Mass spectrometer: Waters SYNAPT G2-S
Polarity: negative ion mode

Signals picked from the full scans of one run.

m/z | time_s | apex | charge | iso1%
168.989 | 796 | 5.1e2 | - | -
135.971 | 796 | 4.6e2 | - | -
353.201 | 796 | 3.5e2 | - | -
337.206 | 796 | 3.0e2 | - | -
129.975 | 796 | 1.9e2 | - | -
294.184 | 796 | 1.6e2 | - | -
116.928 | 798 | 1.6e3 | - | -
200.985 | 798 | 1.4e3 | - | -
369.027 | 798 | 1.3e3 | - | -
254.958 | 798 | 1.2e3 | - | -
174.996 | 798 | 1.1e3 | - | -
370.985 | 798 | 1.1e3 | - | -
119.050 | 798 | 9.9e2 | - | -
529.066 | 798 | 9.3e2 | - | -
358.999 | 798 | 9.0e2 | - | -
222.981 | 798 | 8.4e2 | - | -
153.019 | 798 | 8.3e2 | - | -
442.949 | 798 | 8.1e2 | - | -
446.059 | 798 | 7.5e2 | - | -
230.997 | 798 | 7.3e2 | - | -
483.273 | 798 | 6.3e2 | - | -
354.988 | 798 | 6.2e2 | - | -
432.041 | 798 | 5.4e2 | - | -
149.995 | 798 | 5.1e2 | - | -
223.988 | 798 | 5.1e2 | - | -
525.036 | 798 | 3.6e2 | - | -
245.012 | 798 | 3.5e2 | - | -
266.151 | 798 | 3.4e2 | - | -
189.002 | 798 | 3.4e2 | - | -
231.517 | 798 | 3.3e2 | - | -
117.928 | 798 | 2.2e2 | - | -
133.029 | 798 | 2.0e2 | - | -
322.893 | 799 | 9.5e2 | - | -
296.947 | 799 | 8.0e2 | - | -
305.969 | 799 | 6.9e2 | - | -
228.981 | 799 | 5.4e2 | - | -
204.030 | 799 | 3.7e2 | - | -
248.973 | 799 | 3.2e2 | - | -
433.233 | 799 | 2.6e2 | - | -
182.921 | 799 | 1.3e2 | - | -
595.288 | 800 | 1.7e3 | - | -
599.320 | 800 | 6.3e2 | - | -
571.284 | 800 | 4.1e2 | - | -
171.957 | 800 | 3.1e2 | - | -
146.961 | 802 | 1.7e3 | - | -
288.936 | 802 | 1.3e3 | - | -
320.886 | 802 | 1.1e3 | - | -
190.928 | 802 | 8.9e2 | - | -
102.971 | 803 | 3.9e2 | - | -
438.849 | 804 | 2.4e2 | - | -
450.850 | 804 | 1.8e2 | - | -
212.982 | 805 | 5.3e2 | - | -
116.928 | 807 | 1.0e3 | - | -
164.926 | 807 | 4.8e2 | - | -
342.942 | 807 | 2.8e2 | - | -
232.975 | 807 | 2.5e2 | - | -
178.051 | 807 | 1.9e2 | - | -
258.991 | 808 | 8.6e2 | - | -
529.065 | 808 | 7.0e2 | 1 | 28
166.923 | 808 | 3.0e2 | - | -
200.881 | 808 | 2.9e2 | - | -
205.978 | 810 | 3.8e2 | - | -
422.985 | 810 | 3.8e2 | - | -
121.029 | 810 | 3.0e2 | - | -
131.036 | 810 | 2.1e2 | - | -
319.890 | 810 | 2.0e2 | - | -
484.954 | 810 | 1.1e2 | - | -
321.042 | 811 | 1.1e3 | 1 | 20
294.885 | 811 | 2.8e2 | - | -
160.841 | 812 | 6.2e2 | - | -
422.981 | 812 | 5.4e2 | - | -
213.975 | 812 | 5.4e2 | - | -
200.995 | 812 | 4.4e2 | - | -
173.996 | 812 | 3.7e2 | - | -
162.839 | 813 | 5.6e2 | - | -
208.898 | 813 | 5.0e2 | - | -
210.894 | 813 | 3.3e2 | - | -
296.616 | 813 | 2.8e2 | - | -
160.018 | 813 | 2.2e2 | - | -
182.920 | 814 | 7.4e2 | - | -
310.858 | 814 | 7.3e2 | - | -
326.830 | 814 | 3.1e2 | - | -
324.864 | 814 | 3.0e2 | - | -
184.876 | 814 | 2.5e2 | - | -
320.035 | 814 | 2.5e2 | - | -
136.909 | 814 | 2.2e2 | - | -
174.936 | 814 | 2.2e2 | - | -
178.949 | 814 | 1.7e2 | - | -
172.867 | 814 | 1.6e2 | - | -
187.928 | 814 | 1.4e2 | - | -
268.036 | 814 | 1.0e2 | - | -
180.923 | 815 | 7.9e2 | - | -
466.817 | 815 | 5.4e2 | - | -
180.900 | 815 | 5.2e2 | - | -
187.941 | 815 | 2.5e2 | - | -
186.856 | 815 | 1.8e2 | - | -
150.898 | 815 | 1.3e2 | - | -
340.835 | 816 | 1.1e3 | 1 | 24
258.916 | 816 | 3.2e2 | - | -
534.804 | 816 | 2.6e2 | - | -
